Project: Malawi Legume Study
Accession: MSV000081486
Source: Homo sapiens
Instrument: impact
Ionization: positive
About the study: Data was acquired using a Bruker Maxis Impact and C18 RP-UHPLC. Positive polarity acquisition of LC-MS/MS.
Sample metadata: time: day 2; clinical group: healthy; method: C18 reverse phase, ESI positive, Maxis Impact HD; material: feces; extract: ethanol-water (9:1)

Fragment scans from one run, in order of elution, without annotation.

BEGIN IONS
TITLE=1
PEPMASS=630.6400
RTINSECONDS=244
265.168 171
243.153 107
221.140 107
199.126 221
190.122 98
188.106 91
177.114 469
168.108 123
166.091 136
155.099 187
146.095 164
133.086 880
124.082 178
117.090 91
102.069 196
89.060 999
87.045 263
80.057 111
END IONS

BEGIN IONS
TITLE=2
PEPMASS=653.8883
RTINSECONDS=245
338.111 223
337.107 999
221.142 92
188.106 48
177.114 106
166.090 50
155.100 49
146.095 50
133.086 155
124.083 67
102.069 60
89.060 206
END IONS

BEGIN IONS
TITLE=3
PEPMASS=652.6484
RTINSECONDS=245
338.112 174
337.107 999
221.141 91
210.120 50
188.102 70
177.112 139
155.098 49
133.086 243
124.082 73
89.060 236
END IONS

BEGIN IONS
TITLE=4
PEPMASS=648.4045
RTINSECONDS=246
338.111 123
337.108 999
221.144 62
177.113 225
175.100 47
146.095 51
133.086 165
117.091 43
102.068 49
89.061 154
87.045 59
80.054 45
END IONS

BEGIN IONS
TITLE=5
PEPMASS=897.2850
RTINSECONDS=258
895.780 155
894.785 85
353.215 81
265.163 186
243.147 117
221.136 217
199.124 107
190.120 100
188.099 81
177.111 651
166.091 118
146.091 133
133.085 999
124.080 146
117.091 141
102.066 113
89.059 831
87.042 191
END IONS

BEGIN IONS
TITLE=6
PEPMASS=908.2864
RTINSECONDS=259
906.782 133
906.296 131
906.031 167
309.186 158
265.162 254
243.147 222
221.133 391
199.122 254
190.116 127
177.109 833
168.104 124
155.097 149
146.090 207
133.084 999
124.080 233
117.089 248
89.058 725
87.042 155
END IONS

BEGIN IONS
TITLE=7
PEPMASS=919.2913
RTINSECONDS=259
917.540 135
917.035 127
916.781 206
265.157 137
243.147 211
221.136 239
199.121 126
177.109 692
155.097 110
146.091 115
144.073 111
133.083 999
131.070 122
124.079 175
117.089 152
102.066 123
89.059 835
87.043 221
END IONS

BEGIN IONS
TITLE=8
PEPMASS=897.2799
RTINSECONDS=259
894.527 126
309.188 110
299.133 126
287.173 97
265.160 152
243.147 207
221.133 296
199.122 150
190.114 124
177.107 550
155.097 92
146.092 207
133.083 999
131.068 149
124.080 188
102.068 116
89.058 713
87.044 150
END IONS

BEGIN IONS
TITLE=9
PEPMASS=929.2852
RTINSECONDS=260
929.275 148
927.522 148
397.237 108
309.184 186
265.160 200
243.145 158
221.137 313
199.122 234
177.109 606
168.103 108
144.075 114
133.083 999
131.068 162
124.078 240
117.090 168
102.065 115
89.058 801
87.042 188
END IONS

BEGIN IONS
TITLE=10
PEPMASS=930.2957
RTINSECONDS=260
928.039 157
927.786 199
927.528 112
309.182 114
287.169 110
265.159 263
243.147 139
221.133 347
199.120 192
190.114 107
177.107 621
146.089 136
133.083 999
131.065 111
124.078 145
117.089 126
113.056 114
89.058 555
END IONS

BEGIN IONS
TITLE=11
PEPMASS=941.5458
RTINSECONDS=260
940.037 302
939.302 170
939.037 291
938.795 235
938.531 154
397.234 152
287.166 136
265.161 260
221.133 425
177.107 999
166.088 143
155.097 167
146.089 198
133.082 966
124.078 316
102.064 158
89.059 665
87.042 328
END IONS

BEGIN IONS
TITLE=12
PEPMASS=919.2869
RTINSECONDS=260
917.044 192
916.789 166
299.132 194
265.157 209
243.144 100
221.133 193
212.120 102
190.114 123
177.107 483
168.103 131
146.091 145
144.075 128
133.082 999
131.069 152
124.077 99
102.066 122
89.057 838
87.042 306
END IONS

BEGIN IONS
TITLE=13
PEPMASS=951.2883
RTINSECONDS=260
951.288 297
309.180 83
265.152 115
243.148 181
221.128 95
199.122 138
177.106 463
175.093 111
166.088 112
146.089 138
144.072 177
133.082 999
131.068 90
124.076 151
117.087 83
102.065 196
89.057 838
87.042 184
END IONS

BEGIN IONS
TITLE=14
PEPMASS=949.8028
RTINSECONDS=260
949.799 288
371.215 90
353.212 133
309.184 90
265.159 236
243.146 249
221.134 347
219.116 92
177.106 458
168.104 194
166.086 115
144.073 122
133.083 999
113.056 112
102.065 190
89.057 680
87.041 203
80.053 129
END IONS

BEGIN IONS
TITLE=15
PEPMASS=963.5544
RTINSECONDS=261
962.036 187
961.550 130
961.056 158
960.789 165
960.545 193
960.055 149
959.805 114
397.235 117
265.156 200
243.138 134
221.135 233
177.105 514
175.090 135
168.101 151
133.082 999
124.077 191
90.062 127
89.057 521
END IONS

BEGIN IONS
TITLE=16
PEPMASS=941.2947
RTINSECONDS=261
939.775 123
939.036 213
397.241 102
353.206 99
265.151 138
243.146 155
234.140 104
221.130 269
199.118 119
190.116 91
177.107 504
133.080 999
124.078 102
117.088 113
102.063 132
89.057 565
87.042 144
80.053 96
END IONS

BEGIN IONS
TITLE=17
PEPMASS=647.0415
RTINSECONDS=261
265.155 100
243.144 99
221.131 271
210.110 94
199.120 174
177.106 598
168.102 166
166.085 112
155.094 185
146.089 253
144.072 110
133.082 999
124.077 349
117.087 115
102.065 306
89.057 859
87.042 190
80.053 189
END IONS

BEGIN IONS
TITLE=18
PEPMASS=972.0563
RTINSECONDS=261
972.061 240
287.171 106
265.157 192
243.146 136
221.130 263
219.109 106
190.117 122
188.101 108
177.108 624
175.094 128
166.087 141
155.100 173
133.082 999
124.075 140
117.087 121
102.065 161
89.057 805
87.042 138
END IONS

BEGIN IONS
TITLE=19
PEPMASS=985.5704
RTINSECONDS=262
984.058 245
983.809 201
983.521 121
982.796 201
982.082 119
981.819 111
265.155 353
234.137 101
221.135 178
210.114 125
199.119 102
177.107 517
166.088 104
146.091 195
133.082 999
117.087 109
89.057 760
87.041 153
END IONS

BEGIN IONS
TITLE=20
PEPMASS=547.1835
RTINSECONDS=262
221.131 185
212.128 70
199.120 131
177.107 497
168.101 132
166.086 83
155.095 314
146.089 319
144.073 67
134.084 79
133.082 999
131.068 117
124.078 481
117.088 65
102.064 396
89.057 927
87.042 154
80.053 362
END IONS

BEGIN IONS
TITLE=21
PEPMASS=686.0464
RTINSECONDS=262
265.156 108
232.122 155
221.132 321
210.110 181
188.097 294
177.107 649
175.090 119
168.101 182
166.086 361
146.089 203
144.073 255
133.081 999
124.077 213
117.087 134
102.065 231
89.057 884
87.042 179
80.052 136
END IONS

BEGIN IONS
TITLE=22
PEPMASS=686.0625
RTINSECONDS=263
243.148 119
232.126 143
221.134 354
210.113 154
199.121 197
188.100 209
177.109 816
168.104 186
166.086 208
155.096 220
146.091 282
144.074 141
133.083 999
124.078 330
117.089 165
102.066 211
89.058 887
87.043 214
END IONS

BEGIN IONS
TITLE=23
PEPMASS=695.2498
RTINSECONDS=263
265.158 117
254.139 148
232.124 170
221.134 304
210.113 157
188.098 165
177.109 636
168.103 209
166.087 236
146.091 238
144.074 174
133.083 973
124.079 365
117.088 133
102.066 256
89.058 999
87.042 218
80.054 132
END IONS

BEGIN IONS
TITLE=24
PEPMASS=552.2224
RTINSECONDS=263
529.204 226
431.236 70
265.157 107
221.136 271
210.111 100
199.122 217
177.107 569
168.103 147
166.086 121
155.095 299
146.091 286
133.083 949
124.077 519
117.088 72
102.066 486
89.058 999
87.042 174
80.054 342
END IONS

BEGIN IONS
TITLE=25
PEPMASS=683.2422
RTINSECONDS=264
265.160 114
254.138 98
243.148 121
221.134 325
199.123 218
190.119 105
177.110 638
168.104 145
166.088 124
155.097 211
146.092 348
133.084 999
124.079 302
117.089 115
102.066 273
89.059 816
87.043 186
80.054 164
END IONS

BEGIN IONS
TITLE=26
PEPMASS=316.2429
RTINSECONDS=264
316.243 178
150.060 238
149.057 999
105.032 77
85.027 75
END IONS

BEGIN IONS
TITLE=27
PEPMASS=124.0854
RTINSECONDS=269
124.086 999
107.060 45
106.067 52
101.032 87
84.957 68
84.044 54
79.055 47
END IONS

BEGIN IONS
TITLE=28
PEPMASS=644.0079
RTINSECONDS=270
644.015 999
637.353 168
350.178 164
317.158 186
299.161 155
270.843 248
221.140 171
219.120 245
185.780 382
177.113 602
168.111 301
166.090 248
146.091 186
134.087 161
133.086 723
124.079 478
102.067 186
89.058 630
END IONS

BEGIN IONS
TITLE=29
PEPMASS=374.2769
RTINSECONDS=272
374.276 100
357.271 44
356.266 252
355.263 999
337.254 61
254.202 48
245.152 85
239.180 105
227.180 52
213.163 76
199.147 42
159.116 52
145.101 44
119.085 41
END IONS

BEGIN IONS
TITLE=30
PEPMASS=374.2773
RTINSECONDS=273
374.277 108
356.266 289
355.263 999
337.251 64
319.242 40
254.202 58
245.153 75
239.178 107
213.163 51
185.133 41
159.116 44
145.101 60
END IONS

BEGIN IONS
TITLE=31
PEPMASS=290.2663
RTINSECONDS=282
290.269 999
288.211 32
274.099 42
253.960 28
248.943 32
248.899 29
243.248 32
242.246 137
242.213 46
233.048 43
231.032 59
203.987 43
202.106 29
201.147 35
191.005 47
126.902 31
119.085 36
99.080 31
END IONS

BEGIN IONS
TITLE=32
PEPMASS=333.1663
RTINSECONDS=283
333.170 65
331.206 51
150.061 150
149.059 999
105.034 44
END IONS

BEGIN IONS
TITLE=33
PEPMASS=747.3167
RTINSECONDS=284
674.935 79
644.004 84
637.722 89
612.216 79
585.274 236
490.815 82
472.573 77
463.200 77
462.190 149
461.195 453
389.165 75
301.147 103
300.141 140
299.138 999
285.253 72
249.071 75
221.140 110
124.079 79
END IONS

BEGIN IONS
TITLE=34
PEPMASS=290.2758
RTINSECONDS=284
256.163 214
255.235 285
249.136 345
243.247 214
242.243 999
238.945 262
214.990 202
213.244 357
213.117 285
212.088 262
211.091 202
158.093 285
151.020 262
143.048 392
122.081 476
116.074 262
84.957 190
82.945 214
END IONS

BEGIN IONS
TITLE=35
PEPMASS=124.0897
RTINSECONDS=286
124.087 999
122.097 44
107.075 39
84.959 105
END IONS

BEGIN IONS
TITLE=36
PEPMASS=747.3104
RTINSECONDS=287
674.903 54
644.020 51
620.516 54
586.280 75
585.268 140
462.195 163
462.015 49
461.195 534
418.118 57
301.125 49
300.141 220
299.140 999
241.028 51
212.129 56
207.051 48
177.108 72
172.049 76
118.998 53
END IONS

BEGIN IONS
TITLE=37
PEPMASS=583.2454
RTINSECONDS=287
577.873 125
543.204 118
533.194 125
413.162 122
402.158 133
386.204 133
368.336 148
347.977 118
337.108 163
299.142 224
298.129 239
297.124 999
289.137 122
250.109 114
239.073 163
227.118 163
199.122 118
168.112 114
END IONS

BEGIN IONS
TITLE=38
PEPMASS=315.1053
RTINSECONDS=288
150.063 125
149.059 999
105.032 106
END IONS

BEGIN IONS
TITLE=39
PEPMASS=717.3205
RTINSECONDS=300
585.266 124
432.191 73
431.179 160
338.995 43
302.122 43
300.143 166
299.139 999
269.118 54
239.120 84
157.002 41
END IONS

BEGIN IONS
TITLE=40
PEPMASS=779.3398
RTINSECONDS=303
612.231 51
607.267 49
456.275 49
455.189 48
438.193 256
437.194 999
409.015 66
365.133 100
345.016 54
317.052 49
307.094 56
303.140 48
299.132 71
282.980 48
279.954 72
241.050 64
238.171 48
179.014 72
END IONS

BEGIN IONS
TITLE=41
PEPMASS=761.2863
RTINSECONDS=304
761.288 104
759.295 123
583.261 79
476.176 112
475.171 999
457.152 42
437.191 41
300.134 89
299.135 446
298.125 46
297.124 81
283.162 50
280.169 42
271.142 58
241.133 182
240.122 64
224.108 49
END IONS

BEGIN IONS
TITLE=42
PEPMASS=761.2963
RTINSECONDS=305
759.302 138
583.254 107
477.175 71
476.171 222
475.170 999
475.117 114
457.164 60
445.244 49
437.191 45
337.107 55
300.141 131
299.139 599
297.127 56
271.155 47
255.152 48
241.133 116
240.122 49
212.129 49
END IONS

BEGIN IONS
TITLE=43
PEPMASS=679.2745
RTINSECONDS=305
637.060 55
538.518 69
366.144 250
365.135 999
337.104 234
END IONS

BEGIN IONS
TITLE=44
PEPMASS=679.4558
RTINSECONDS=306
679.461 503
592.467 41
439.234 47
367.130 49
366.137 177
365.138 999
365.058 45
338.113 64
338.099 55
337.105 506
END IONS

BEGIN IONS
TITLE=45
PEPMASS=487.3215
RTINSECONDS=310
487.325 999
485.272 170
479.964 92
447.208 221
429.218 116
409.193 119
407.167 81
407.070 98
358.426 86
357.281 188
350.129 86
313.278 110
216.178 83
178.987 83
171.117 104
163.075 83
162.114 158
119.028 107
END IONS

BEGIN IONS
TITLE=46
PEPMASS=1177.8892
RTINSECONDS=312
787.595 67
786.594 162
785.595 383
784.279 72
783.299 86
375.289 97
358.280 215
357.278 999
339.267 70
309.122 59
175.149 53
END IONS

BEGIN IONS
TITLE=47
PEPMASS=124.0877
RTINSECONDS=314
124.087 999
83.059 41
END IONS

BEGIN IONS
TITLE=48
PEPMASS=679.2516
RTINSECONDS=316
677.446 209
367.146 57
366.138 197
365.137 999
345.822 45
338.111 109
337.107 906
193.109 42
END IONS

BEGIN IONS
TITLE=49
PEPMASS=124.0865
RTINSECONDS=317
124.088 999
83.063 44
END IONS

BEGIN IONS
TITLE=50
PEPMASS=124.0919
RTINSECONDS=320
99.949 999
95.081 620
84.960 861
83.059 964
END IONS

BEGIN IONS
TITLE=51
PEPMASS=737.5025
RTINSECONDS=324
737.508 999
734.573 28
733.530 34
717.249 22
656.001 22
639.086 21
506.357 24
458.131 22
399.736 25
365.131 39
301.299 26
287.954 23
238.049 21
229.923 22
217.080 26
184.072 30
174.054 29
172.084 21
END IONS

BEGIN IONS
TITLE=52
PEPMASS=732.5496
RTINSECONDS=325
732.546 999
729.160 152
679.436 102
671.006 97
595.221 148
578.298 110
568.225 97
453.136 102
422.916 106
408.082 123
349.240 114
292.204 97
291.208 152
228.936 110
200.963 190
184.071 182
118.096 161
117.091 326
END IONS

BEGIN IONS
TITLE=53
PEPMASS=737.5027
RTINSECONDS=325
737.504 999
735.568 21
735.370 31
734.561 27
733.536 24
716.359 26
690.611 20
620.999 20
608.984 31
548.303 22
485.184 22
469.570 24
405.142 21
299.137 30
184.070 27
157.099 21
141.096 19
116.106 19
END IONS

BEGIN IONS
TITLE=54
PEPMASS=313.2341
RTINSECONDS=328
313.235 166
149.059 999
105.034 101
END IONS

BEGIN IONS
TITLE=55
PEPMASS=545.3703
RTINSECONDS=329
545.369 999
503.312 100
496.725 104
484.065 97
482.043 91
427.681 97
337.134 97
337.104 320
317.165 97
230.045 82
229.086 85
201.152 88
172.091 100
162.110 85
124.085 131
117.997 85
91.054 94
85.028 91
END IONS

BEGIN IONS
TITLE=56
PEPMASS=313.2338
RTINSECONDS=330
313.234 365
149.059 999
105.034 119
END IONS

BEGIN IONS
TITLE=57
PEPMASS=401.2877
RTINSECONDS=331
401.285 999
399.300 113
383.341 46
377.012 61
321.964 44
274.971 49
254.996 46
254.736 72
195.105 43
169.081 41
160.995 43
151.981 44
149.052 79
143.000 53
133.062 40
124.046 49
105.031 44
90.949 52
END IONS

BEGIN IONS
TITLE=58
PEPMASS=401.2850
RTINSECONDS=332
401.288 999
399.305 90
399.068 42
376.995 66
367.003 78
359.242 51
358.652 41
346.015 51
331.104 38
319.139 37
316.968 40
220.024 40
185.083 35
143.124 51
133.059 35
115.956 71
105.037 35
96.042 41
END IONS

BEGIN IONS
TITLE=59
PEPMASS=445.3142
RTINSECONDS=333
445.315 999
443.334 120
443.210 81
430.066 84
411.318 75
406.203 81
389.037 75
372.148 75
340.108 78
335.186 75
261.890 78
254.823 91
240.109 84
223.060 84
185.144 75
183.091 97
137.110 110
101.071 88
END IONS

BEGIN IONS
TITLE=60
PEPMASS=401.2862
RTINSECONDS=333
401.290 999
399.308 334
367.988 62
367.143 73
356.997 81
309.246 56
288.937 51
240.050 62
238.089 56
223.163 53
219.992 62
212.219 73
190.021 51
173.056 45
149.060 49
134.968 53
133.057 47
105.032 86
END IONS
